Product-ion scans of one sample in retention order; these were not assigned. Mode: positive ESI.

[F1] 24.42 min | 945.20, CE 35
mz,intensity
769.08,100
271.11,16
323.20,12
499.27,9
447.30,8
926.32,5
927.46,3
623.13,2
912.22,2

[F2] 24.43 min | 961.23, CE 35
mz,intensity
785.10,100
942.57,51
271.20,38
529.15,30
943.52,23
929.15,21
917.43,19
928.14,19
916.60,18
353.21,17
924.48,14
925.44,13
703.70,12
781.62,12
433.29,10
939.46,10
778.38,7
755.66,7
936.35,7
918.45,7
623.59,6
661.48,6
931.01,6
716.16,6
599.83,6
798.23,5
587.10,5
808.20,5
643.07,5
484.53,5
898.32,5
516.64,4
782.57,4
489.03,4
610.41,4
897.02,4

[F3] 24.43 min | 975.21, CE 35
mz,intensity
799.03,100
800.09,36
353.10,12
447.17,12
957.11,11
528.98,11
448.26,6
530.13,5
623.09,5
944.41,4
943.38,3
939.71,3
958.19,3
931.33,3
561.02,2
637.11,2
788.23,2
719.48,2
543.22,2
271.22,2

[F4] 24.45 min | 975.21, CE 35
mz,intensity
799.15,100
353.12,16
529.14,13
798.43,10
447.22,8
957.45,5
956.61,5
812.63,4
271.26,3
942.39,3
943.12,3

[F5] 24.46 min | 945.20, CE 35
mz,intensity
769.08,100
323.15,15
271.10,15
447.18,11
499.17,9
926.50,5
912.20,4
927.34,3

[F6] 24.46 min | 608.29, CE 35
mz,intensity
590.00,100
175.19,96
345.11,59
441.09,54
590.97,31
572.63,27
576.25,21
561.56,20
342.34,20
380.86,17
193.22,14
588.80,14
571.58,13
521.50,13
360.30,13
483.37,13
392.18,13
519.52,12
507.16,12
423.23,11
546.67,10
427.24,10
573.77,9
555.26,9
563.56,9
451.39,9
591.83,9
362.82,8
325.23,8
577.00,7
533.30,7
575.32,7
491.05,7
464.46,7
497.69,7
307.31,7

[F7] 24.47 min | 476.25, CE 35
mz,intensity
458.21,100
175.16,80
357.31,40
319.09,33
457.43,31
358.48,28
440.12,25
431.32,23
193.02,18
413.28,18
441.19,16
430.25,12
228.16,12
460.30,11
422.10,11
444.53,10
233.07,10
394.68,10
432.24,9
395.51,9
446.90,9
459.38,9
173.34,8
411.58,8
251.20,8
268.97,7
410.77,7
318.49,7
334.99,6
412.54,6
249.07,6
388.32,5
314.50,5
321.40,5
322.57,5
423.20,5

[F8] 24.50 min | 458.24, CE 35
mz,intensity
175.18,100
318.96,14
249.03,9
423.20,6
133.16,5
405.22,4
440.24,4
441.24,4
414.33,3
301.13,2

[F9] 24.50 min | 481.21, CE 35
mz,intensity
463.20,100
289.17,35

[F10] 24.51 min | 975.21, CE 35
mz,intensity
799.21,100
798.50,26
353.06,19
447.21,14
529.14,14
686.54,8
623.46,5
930.28,5
942.28,5
271.10,5
931.53,4
956.92,4
639.41,4
962.29,3
813.51,3
726.49,3
957.58,3
938.06,3
811.99,3
900.28,2
615.17,2
905.63,2

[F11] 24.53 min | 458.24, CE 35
mz,intensity
175.26,100
318.95,15
440.04,7
249.16,7
133.18,6
441.03,5
423.31,5
405.29,5
414.25,4
413.34,4
191.87,2
230.97,2
289.17,2
193.15,2

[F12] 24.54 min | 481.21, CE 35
mz,intensity
463.21,100
289.17,69
287.15,4
437.35,2

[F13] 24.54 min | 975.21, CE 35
mz,intensity
799.12,100
271.31,14
956.48,12
529.18,12
353.11,11
447.18,7
623.28,6
957.18,6
335.28,4
931.18,4
440.50,4
930.32,4
510.49,3
685.53,3
686.52,3
884.62,3
727.26,3
802.95,3
812.98,3
698.11,3
705.89,3
898.24,3
543.54,2
915.44,2
683.35,2
913.45,2
627.53,2
791.46,2
451.48,2
587.17,2
943.43,2
845.15,2

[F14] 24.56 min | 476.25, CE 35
mz,intensity
175.17,100
193.09,58
457.98,8
318.98,4
457.20,3
459.87,2
415.49,2

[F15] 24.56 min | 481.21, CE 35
mz,intensity
289.08,100
463.21,45
287.25,7
437.23,5
245.16,4

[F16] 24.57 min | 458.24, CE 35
mz,intensity
175.16,100
440.11,16
319.05,15
414.29,15
249.06,6
133.17,6
405.22,5
426.17,5
441.20,5
423.19,4
449.07,4
210.17,4
422.39,3
289.21,3
193.06,3
442.40,3
413.28,3
318.44,3
386.85,2
246.20,2
231.12,2
377.12,2

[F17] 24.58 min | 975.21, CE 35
mz,intensity
799.02,100
447.03,11
956.40,9
353.04,8
528.78,7
957.20,5
686.33,4
931.25,4
529.38,4
715.92,3
623.14,3
668.50,3
794.70,3
271.10,3
943.28,2
614.40,2
335.25,2
942.22,2
930.28,2
937.18,2

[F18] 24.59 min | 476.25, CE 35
mz,intensity
175.15,100
193.12,65
147.22,2

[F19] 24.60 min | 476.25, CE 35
mz,intensity
175.21,100
176.26,83
193.13,63
194.22,45
431.07,22
459.36,18
433.33,14
460.44,12
468.04,11
458.24,10
432.23,9
192.53,6
412.98,6
416.21,6
395.21,6
358.31,5
315.33,5
233.06,5
377.13,4
271.18,4
413.67,4
195.16,4
205.15,3
357.21,3
445.36,3
338.86,3
306.41,3
439.98,3
441.34,3
147.14,3
336.15,3
401.10,3
451.98,3
301.29,3
365.10,3
165.02,3

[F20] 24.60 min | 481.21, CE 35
mz,intensity
289.09,100
287.19,8
463.15,7
245.13,5
437.27,5

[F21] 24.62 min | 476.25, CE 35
mz,intensity
175.16,100
193.13,61
147.14,2

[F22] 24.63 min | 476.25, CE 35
mz,intensity
175.18,100
193.08,54
176.19,11
431.10,11
433.32,11
458.39,11
459.42,7
413.28,7
432.35,6
412.63,6
194.19,6
415.65,6
233.17,4
249.20,4
395.37,3
147.23,3
358.33,3
467.63,3
251.06,3
441.30,3
396.27,2
406.03,2
468.28,2
461.44,2
391.61,2
377.45,2
364.11,2

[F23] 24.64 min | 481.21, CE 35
mz,intensity
289.16,100
287.20,8
437.31,4
245.11,4
463.24,3

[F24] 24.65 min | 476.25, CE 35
mz,intensity
175.17,100
193.05,66
147.18,2

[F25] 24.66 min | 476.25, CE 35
mz,intensity
176.20,100
175.13,73
194.24,56
193.18,47
431.24,34
459.35,24
433.30,15
301.15,13
414.10,5
468.04,5
461.47,4
315.30,3
415.52,3
445.30,3
391.26,3
458.61,3
384.98,3
252.14,2
248.91,2
460.73,2
396.47,2
427.25,2

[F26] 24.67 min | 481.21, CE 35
mz,intensity
289.09,100
287.15,7
437.33,5
463.30,5
245.22,4

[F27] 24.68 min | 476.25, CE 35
mz,intensity
175.21,100
193.15,62
147.21,3
431.13,3
458.21,3

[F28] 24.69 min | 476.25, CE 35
mz,intensity
175.32,100
176.12,94
194.09,74
193.20,54
433.30,52
431.14,44
459.33,40
301.32,22
315.14,13
461.06,12
448.16,10
445.21,9
467.62,9
468.55,6
412.19,6
413.37,6
378.44,6
336.82,5
461.95,5
452.91,5
408.90,5
309.00,5
375.80,5
176.98,4
289.25,4
391.37,4
441.52,4
414.20,4
373.20,4
456.86,4
357.30,4
403.26,4
434.68,4
423.23,3
401.32,3
305.80,3

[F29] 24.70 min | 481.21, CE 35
mz,intensity
289.14,100
463.27,14
287.26,8
437.42,7
245.14,5

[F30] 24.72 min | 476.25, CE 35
mz,intensity
175.22,100
193.14,59
413.17,6
458.27,6
432.28,5
457.29,4
414.29,3
147.22,3
459.32,3
329.19,2

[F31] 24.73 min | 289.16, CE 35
mz,intensity
253.13,100
270.99,48
235.19,8

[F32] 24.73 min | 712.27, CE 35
mz,intensity
555.20,100
333.15,4
453.40,4
680.17,4
694.22,3
693.28,3
662.31,3
351.15,2
679.22,2
486.22,2

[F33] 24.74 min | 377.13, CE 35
mz,intensity
345.20,100
359.00,3
335.21,3

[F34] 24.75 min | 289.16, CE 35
mz,intensity
253.07,100
271.03,46
235.17,7

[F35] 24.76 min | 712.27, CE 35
mz,intensity
555.24,100
453.37,10
554.35,8
694.24,8
486.16,7
662.24,5
680.17,5
462.39,4
693.17,4
333.32,4
679.22,3
689.41,3

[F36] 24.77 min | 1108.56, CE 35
mz,intensity
1049.11,100
1076.22,43
935.16,38
1064.38,26
632.77,26
942.95,23
824.23,22
571.28,21
673.45,21
953.54,20
319.25,18
925.60,18
1079.62,17
976.02,17
502.16,16
811.08,16
523.40,14
1090.24,13
912.50,12
996.98,12
899.95,11
1036.21,11
1040.09,10
932.37,10
604.31,10
1010.29,9
1078.35,9
870.15,8
946.35,8
885.22,7
487.06,6
875.93,6
995.62,6
584.32,5
853.71,3
483.01,2

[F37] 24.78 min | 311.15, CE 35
mz,intensity
249.20,100
293.16,60
251.24,27
231.12,3
275.19,3
279.28,3
259.16,3
290.52,2
265.13,2
295.34,2

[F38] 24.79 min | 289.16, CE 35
mz,intensity
253.08,100
270.99,49
235.13,7

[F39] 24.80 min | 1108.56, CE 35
mz,intensity
1049.68,100
913.71,90
1090.53,72
663.17,62
1064.29,60
819.59,58
971.18,56
955.93,48
804.72,43
902.02,43
1091.64,42
1098.72,40
928.60,39
842.35,36
722.38,36
932.66,36
972.73,34
908.92,32
1079.98,31
988.10,29
968.15,29
800.68,24
903.16,23
907.61,21
1072.28,20
715.05,15
919.40,14
827.49,10
808.69,5

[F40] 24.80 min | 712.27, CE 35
mz,intensity
555.26,100
453.19,26
554.38,17
694.22,14
462.36,10
693.28,10
486.19,9
453.91,8
680.37,7
679.35,7
689.46,7
662.24,6
387.41,5
536.18,3
661.29,3
504.28,2
333.34,2

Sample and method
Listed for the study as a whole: Medicago truncatula, blank sample
Mass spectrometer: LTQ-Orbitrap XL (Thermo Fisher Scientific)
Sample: treatment: Unlabeled; organism: Medicago truncatula; tissue: shoot
Title: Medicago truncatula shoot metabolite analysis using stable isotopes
